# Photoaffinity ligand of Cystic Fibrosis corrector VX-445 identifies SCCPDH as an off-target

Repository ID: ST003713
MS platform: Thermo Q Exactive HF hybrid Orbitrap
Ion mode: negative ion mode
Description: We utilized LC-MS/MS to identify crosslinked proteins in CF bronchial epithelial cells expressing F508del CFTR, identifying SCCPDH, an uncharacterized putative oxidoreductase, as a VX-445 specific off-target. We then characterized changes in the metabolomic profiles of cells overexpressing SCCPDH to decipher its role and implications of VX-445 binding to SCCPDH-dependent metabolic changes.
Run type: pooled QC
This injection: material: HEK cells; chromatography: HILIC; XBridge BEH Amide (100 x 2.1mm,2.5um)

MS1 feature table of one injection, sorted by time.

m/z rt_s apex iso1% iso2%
191.816 267 7.2e4 - -
235.003 267 6.1e4 - -
160.847 267 3.9e4 - -
197.802 267 3.9e4 - -
333.001 267 2.8e4 - -
160.880 267 2.7e4 - -
547.021 267 2.4e4 - -
155.865 267 1.3e5 - -
166.017 267 1.1e5 - -
140.975 267 3.3e4 - -
421.012 267 2.4e4 - -
259.823 268 2.5e4 - -
168.831 268 1.7e5 - -
202.997 268 4.3e4 - -
177.912 268 3.9e4 - -
333.018 268 2.8e4 - -
171.004 268 2.3e4 - -
212.998 268 2.3e4 - -
168.836 268 8.0e4 - -
211.874 268 2.7e4 - -
303.007 269 2.4e4 - -
267.010 269 6.2e4 - -
220.988 269 5.3e4 - -
334.997 269 4.0e4 - -
455.014 269 3.1e4 - -
268.985 269 3.1e4 - -
254.990 269 2.4e4 - -
219.845 269 2.0e5 - -
134.865 269 1.7e5 - -
253.827 269 1.2e5 - -
349.013 269 4.2e4 - -
195.805 269 3.7e4 - -
302.991 269 3.3e4 - -
172.831 269 2.8e4 - -
75.009 269 2.5e4 - -
101.024 269 2.5e4 - -
256.822 269 1.4e5 - -
260.816 269 4.4e4 - -
173.842 269 4.2e4 - -
78.959 270 1.3e5 - -
221.903 270 1.3e5 - -
132.946 270 1.2e5 - -
197.813 270 5.3e4 - -
168.836 270 5.1e4 - -
197.812 270 5.1e4 - -
170.829 270 3.5e4 - -
159.845 270 1.7e5 - -
258.819 270 1.4e5 - -
221.842 270 1.2e5 - -
261.892 270 3.8e4 - -
128.891 270 2.3e4 - -
197.802 270 6.0e4 - -
463.022 270 3.4e4 - -
315.833 271 6.8e4 - -
134.943 271 4.8e4 - -
297.869 271 4.4e4 - -
299.866 271 4.2e4 - -
72.943 271 7.6e4 - -
199.035 271 6.3e4 - -
403.021 271 2.9e4 - -
130.888 271 2.3e4 - -
70.946 271 9.5e4 - -
201.032 271 3.4e4 - -
282.067 271 3.2e4 - -
146.866 271 2.9e4 - -
119.997 271 2.3e4 - -
112.985 272 2.3e5 - -
197.038 272 6.0e4 - -
152.883 272 5.4e4 - -
215.868 272 4.0e4 - -
129.866 272 2.7e4 - -
479.017 272 2.6e4 - -
153.977 272 2.4e4 - -
227.140 272 2.3e4 - -
302.136 272 2.3e4 - -
116.003 272 1.8e5 - -
118.000 272 1.4e5 - -
209.833 272 1.2e5 - -
197.802 272 6.0e4 - -
150.886 272 4.8e4 - -
280.070 272 4.6e4 - -
152.002 272 4.0e4 - -
161.849 272 3.9e4 - -
154.928 272 3.7e4 - -
256.994 272 3.6e4 - -
278.073 272 3.1e4 - -
217.865 272 3.0e4 - -
254.997 272 2.6e4 - -
127.869 272 1.6e5 - -
181.837 272 1.3e5 - -
203.844 272 2.8e4 - -
496.268 272 2.6e4 - -
179.840 272 1.2e5 - -
96.922 272 7.5e4 - -
197.813 272 5.6e4 - -
197.803 272 4.7e4 - -
597.306 272 4.0e4 - -
213.889 272 3.7e4 - -
283.068 272 2.7e4 - -
183.834 273 4.4e4 - -
300.992 273 2.7e4 - -
215.886 273 2.3e4 - -
106.040 274 1.7e5 - -
441.681 274 2.8e4 - -
439.684 274 2.5e4 - -
188.056 275 1.1e5 - -
315.833 276 4.3e4 - -
126.880 276 3.9e4 - -
102.957 276 3.1e4 - -
162.842 276 2.9e4 - -
317.830 276 2.8e4 - -
128.877 276 2.8e4 - -
170.870 277 2.9e4 - -
180.899 277 2.4e4 - -
187.860 277 1.4e5 - -
162.842 277 2.5e4 - -
189.858 277 8.2e4 - -
141.867 278 5.8e4 - -
143.864 278 3.1e4 - -
246.015 279 4.1e4 - -
278.026 279 2.6e4 - -
170.833 279 3.6e4 - -
267.997 279 3.6e4 - -
210.038 280 5.2e4 - -
277.952 280 3.8e4 - -
421.084 280 2.9e4 - -
399.102 280 3.2e4 - -
287.981 280 3.0e4 - -
240.876 280 2.6e4 - -
256.044 281 2.6e4 - -
182.990 281 3.0e4 - -
172.962 281 2.5e4 - -
235.926 281 3.2e4 - -
71.014 281 2.6e4 - -
190.060 281 2.3e4 - -
170.045 282 5.6e4 - -
599.321 282 2.2e5 29 -
102.056 282 2.6e4 - -
144.066 282 8.0e4 - -
128.035 283 1.6e5 - -
271.062 285 1.3e5 - -
597.306 286 5.6e4 26 -
264.060 286 4.9e4 - -
142.050 286 3.5e4 - -
319.002 287 3.5e4 - -
218.988 287 3.0e4 - -
180.989 287 2.9e4 - -
419.033 287 2.3e4 - -
207.104 288 1.6e5 6 -
401.005 288 3.2e4 - -
286.996 288 2.6e4 - -
413.210 288 4.8e4 32 -
144.102 288 2.6e4 - -
410.192 288 2.4e4 - -
349.013 288 4.3e4 - -
202.997 288 3.7e4 - -
433.012 288 3.1e4 - -
186.998 288 2.5e4 - -
435.192 289 8.3e4 - -
147.044 289 6.5e4 - -
94.995 289 4.5e4 - -
271.070 289 3.5e4 - -
299.016 289 3.4e4 - -
116.050 289 6.7e4 - -
172.117 289 4.0e4 - -
455.014 289 2.9e4 - -
229.048 289 2.6e4 - -
268.110 289 2.4e4 - -
205.095 289 2.4e4 - -
142.992 289 2.3e4 - -
363.029 289 2.3e4 - -
571.290 289 5.1e4 32 -
409.217 289 4.9e4 28 -
367.004 289 3.6e4 - -
381.020 289 3.2e4 - -
431.016 289 3.0e4 - -
391.001 289 2.9e4 - -
403.001 289 2.3e4 - -
232.935 289 2.3e4 - -
92.996 290 1.3e5 - -
305.023 290 3.6e4 - -
432.173 290 3.4e4 - -
465.018 290 2.5e4 - -
207.107 290 5.8e4 - -
174.126 290 4.1e4 - -
393.035 290 3.7e4 - -
445.032 290 2.4e4 - -
130.992 290 4.6e4 - -
128.996 290 3.3e4 - -
331.023 290 2.9e4 - -
487.020 290 2.5e4 - -
129.019 290 8.0e4 - -
146.045 290 7.2e4 - -
267.010 290 5.4e4 - -
355.020 290 4.6e4 - -
241.010 290 4.6e4 - -
226.995 290 3.9e4 - -
405.017 290 3.5e4 - -
477.205 290 2.7e4 - -
194.988 290 2.7e4 - -
